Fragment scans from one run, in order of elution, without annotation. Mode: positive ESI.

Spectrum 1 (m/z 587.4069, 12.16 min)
m/z	rel. int. %
219.098	10
220.106	6
226.953	6
233.150	12
235.210	6
236.133	6
247.166	13
275.163	100
276.165	22
303.202	7
346.248	15
430.917	7
459.343	7
549.397	6
554.368	9
584.379	8
584.887	7
585.454	11

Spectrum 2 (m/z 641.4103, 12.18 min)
m/z	rel. int. %
158.961	19
226.954	14
246.166	16
283.263	27
288.166	15
353.205	15
477.379	12
508.949	11
569.400	11
570.319	13
606.378	11
609.447	15
610.463	14
639.347	14
639.404	100
639.482	20
639.606	11
641.409	25

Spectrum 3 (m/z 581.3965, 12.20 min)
m/z	rel. int. %
158.969	34
220.942	20
226.950	33
254.283	33
282.314	27
294.937	21
296.208	25
313.213	21
327.226	49
346.864	21
379.918	21
429.337	35
447.902	25
536.577	100
537.581	41
538.577	25
563.432	20
579.345	23

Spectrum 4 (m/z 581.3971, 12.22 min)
m/z	rel. int. %
254.282	54
268.305	26
277.217	31
309.223	27
327.226	59
362.928	29
379.914	32
411.330	28
429.335	31
447.899	45
492.548	30
513.773	30
536.581	100
537.574	43
550.436	28
563.441	27
564.443	37
579.345	81

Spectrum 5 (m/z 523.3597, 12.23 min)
m/z	rel. int. %
227.261	8
241.106	7
245.116	100
247.123	8
254.283	14
268.309	8
269.269	8
270.313	10
282.323	8
283.319	11
288.919	12
375.202	8
455.305	17
515.366	9
520.572	34
521.345	9
521.581	9
521.810	8

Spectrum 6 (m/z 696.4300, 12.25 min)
m/z	rel. int. %
90.975	29
135.125	29
226.954	60
243.941	31
288.923	67
310.275	29
311.295	60
312.297	42
424.260	49
424.377	30
442.268	100
443.272	30
470.236	32
492.884	36
526.279	29
677.464	37
694.476	63
694.541	40

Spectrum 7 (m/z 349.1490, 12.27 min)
m/z	rel. int. %
98.917	53
128.108	46
149.035	80
160.132	70
214.003	46
216.921	54
222.121	53
255.052	46
281.941	67
293.204	51
297.105	63
305.954	46
331.264	68
346.350	64
347.156	47
347.216	100
347.253	87
347.295	75

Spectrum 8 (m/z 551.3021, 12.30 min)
m/z	rel. int. %
130.163	34
139.070	29
142.942	100
156.087	29
171.070	34
282.317	48
298.350	52
321.213	41
327.224	51
352.395	29
464.524	33
481.255	41
482.263	30
485.791	32
492.553	36
530.327	29
548.593	54
549.398	67

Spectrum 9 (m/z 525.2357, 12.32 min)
m/z	rel. int. %
210.111	36
221.097	24
226.262	26
254.280	29
282.285	29
288.925	25
385.678	26
455.317	33
456.284	31
494.575	27
521.570	25
522.474	37
522.553	78
522.589	100
523.334	31
523.401	42
523.562	68
523.604	64

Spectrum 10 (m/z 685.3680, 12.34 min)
m/z	rel. int. %
135.118	8
150.125	7
158.963	13
164.921	13
203.149	7
207.133	8
217.120	9
226.947	14
265.961	13
267.173	7
295.160	8
305.143	9
413.251	7
428.243	7
440.865	8
530.826	7
606.882	8
683.430	100

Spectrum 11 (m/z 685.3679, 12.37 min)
m/z	rel. int. %
150.080	22
216.851	6
226.881	13
288.052	5
293.964	6
332.853	6
362.812	6
447.762	8
546.143	6
595.191	6
613.148	8
617.620	6
642.696	5
648.267	5
650.214	6
682.432	8
683.216	100
683.297	7

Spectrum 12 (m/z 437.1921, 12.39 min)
m/z	rel. int. %
144.013	30
148.929	26
150.971	35
180.974	22
188.870	27
198.854	31
261.972	23
265.795	22
282.135	22
370.925	91
371.933	25
372.917	26
391.320	48
422.850	23
427.090	31
434.013	100
434.099	32
435.022	38

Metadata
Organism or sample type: Cyanobacteria
MS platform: maXis
Preparation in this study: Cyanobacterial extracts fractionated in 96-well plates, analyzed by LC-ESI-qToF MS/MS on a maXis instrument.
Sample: method: LC-ESI-qToF MS/MS, maXis
Title: Cyanobacteria
